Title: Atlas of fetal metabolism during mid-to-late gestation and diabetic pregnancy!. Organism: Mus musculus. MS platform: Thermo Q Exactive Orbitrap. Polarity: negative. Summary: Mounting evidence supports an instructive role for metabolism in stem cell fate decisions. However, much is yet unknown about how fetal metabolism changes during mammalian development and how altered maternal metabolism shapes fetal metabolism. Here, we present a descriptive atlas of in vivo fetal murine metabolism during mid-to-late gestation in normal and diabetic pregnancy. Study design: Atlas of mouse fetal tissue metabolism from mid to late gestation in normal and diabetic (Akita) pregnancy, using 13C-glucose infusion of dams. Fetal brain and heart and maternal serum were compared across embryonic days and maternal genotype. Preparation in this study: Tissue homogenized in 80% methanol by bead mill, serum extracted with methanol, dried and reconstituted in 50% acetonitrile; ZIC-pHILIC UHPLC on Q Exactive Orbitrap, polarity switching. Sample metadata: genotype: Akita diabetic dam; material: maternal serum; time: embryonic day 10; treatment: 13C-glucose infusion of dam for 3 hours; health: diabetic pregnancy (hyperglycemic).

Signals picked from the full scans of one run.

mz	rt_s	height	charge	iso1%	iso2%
160.928	1044	7.8e4	-	-	-
184.987	1044	3.7e4	-	-	-
500.744	1048	1.8e4	-	-	-
184.951	1051	2.5e4	-	-	-
566.716	1055	2.0e4	-	-	-
522.726	1055	1.8e4	-	-	-
182.995	1059	3.4e4	-	-	-
586.699	1059	3.3e4	-	-	-
506.753	1059	1.9e4	-	-	-
648.699	1059	1.8e4	-	-	-
526.761	1059	1.7e4	-	-	-
686.655	1059	1.7e4	-	-	-
626.718	1059	1.7e4	-	-	-
161.943	1059	1.5e4	-	-	-
548.743	1062	3.8e4	-	-	-
504.754	1062	3.0e4	-	-	-
324.855	1062	2.3e4	-	-	-
380.821	1062	2.2e4	-	-	-
502.759	1062	1.5e4	-	-	-
448.788	1066	1.0e5	-	-	-
298.875	1066	4.2e4	-	-	-
185.026	1066	2.7e4	-	-	-
570.725	1066	2.6e4	-	-	-
450.786	1066	2.4e4	-	-	-
94.969	1066	2.2e4	-	-	-
166.050	1066	2.1e4	-	-	-
95.003	1066	1.9e4	-	-	-
360.835	1066	1.7e4	-	-	-
598.706	1066	1.6e4	-	-	-
406.822	1066	1.6e4	-	-	-
94.982	1066	1.6e4	-	-	-
326.850	1070	2.4e5	1	4	-
366.843	1070	1.2e5	-	-	-
304.868	1070	1.1e5	-	-	-
182.987	1070	7.7e4	-	-	-
388.850	1070	2.8e4	-	-	-
364.847	1070	2.8e4	-	-	-
184.951	1070	2.7e4	-	-	-
488.780	1070	2.4e4	-	-	-
256.863	1070	2.3e4	-	-	-
532.770	1070	2.2e4	-	-	-
496.755	1070	1.8e4	-	-	-
266.892	1070	1.8e4	-	-	-
486.784	1070	1.6e4	-	-	-
432.814	1073	7.5e4	-	-	-
216.930	1073	7.0e4	-	-	-
282.902	1073	4.4e4	-	-	-
554.751	1073	1.8e4	-	-	-
368.840	1073	1.7e4	-	-	-
404.839	1073	1.6e4	-	-	-
182.944	1077	2.6e4	-	-	-
458.802	1077	2.2e4	-	-	-
410.832	1077	2.2e4	-	-	-
311.168	1077	2.0e4	-	-	-
480.782	1077	2.0e4	-	-	-
308.881	1077	1.8e4	-	-	-
287.991	1077	1.8e4	-	-	-
332.865	1077	1.8e4	-	-	-
472.807	1077	1.7e4	-	-	-
408.806	1077	1.6e4	-	-	-
409.929	1077	1.5e4	-	-	-
288.895	1080	6.4e4	-	-	-
210.925	1080	5.6e4	-	-	-
292.874	1080	2.5e4	-	-	-
514.769	1080	1.8e4	-	-	-
348.871	1080	1.8e4	-	-	-
296.855	1080	1.6e4	-	-	-
244.905	1084	3.4e5	1	2	-
270.892	1084	6.6e4	-	-	-
250.918	1084	3.2e4	-	-	-
101.979	1084	2.1e4	-	-	-
185.028	1084	2.1e4	-	-	-
470.808	1084	1.5e4	-	-	-
310.876	1088	1.8e5	1	5	8
350.869	1088	8.7e4	-	-	-
182.996	1088	2.6e4	-	-	-
492.788	1088	2.4e4	-	-	-
280.881	1088	2.2e4	-	-	-
358.846	1088	2.2e4	-	-	-
393.955	1088	2.2e4	-	-	-
382.862	1088	1.7e4	-	-	-
205.915	1088	1.6e4	-	-	-
240.889	1091	3.3e4	-	-	-
174.916	1091	2.9e4	-	-	-
316.891	1091	2.5e4	-	-	-
94.969	1091	2.0e4	-	-	-
464.808	1091	1.7e4	-	-	-
325.183	1091	1.5e4	-	-	-
182.955	1095	7.5e4	-	-	-
416.841	1095	4.1e4	-	-	-
392.833	1095	4.1e4	-	-	-
352.840	1095	2.3e4	-	-	-
498.796	1095	1.9e4	-	-	-
182.897	1098	8.8e4	-	-	-
330.858	1098	3.5e4	-	-	-
327.984	1098	2.6e4	-	-	-
182.938	1102	5.5e4	-	-	-
454.834	1102	2.1e4	-	-	-
188.938	1106	3.5e5	-	-	-
370.851	1106	5.0e4	1	22	-
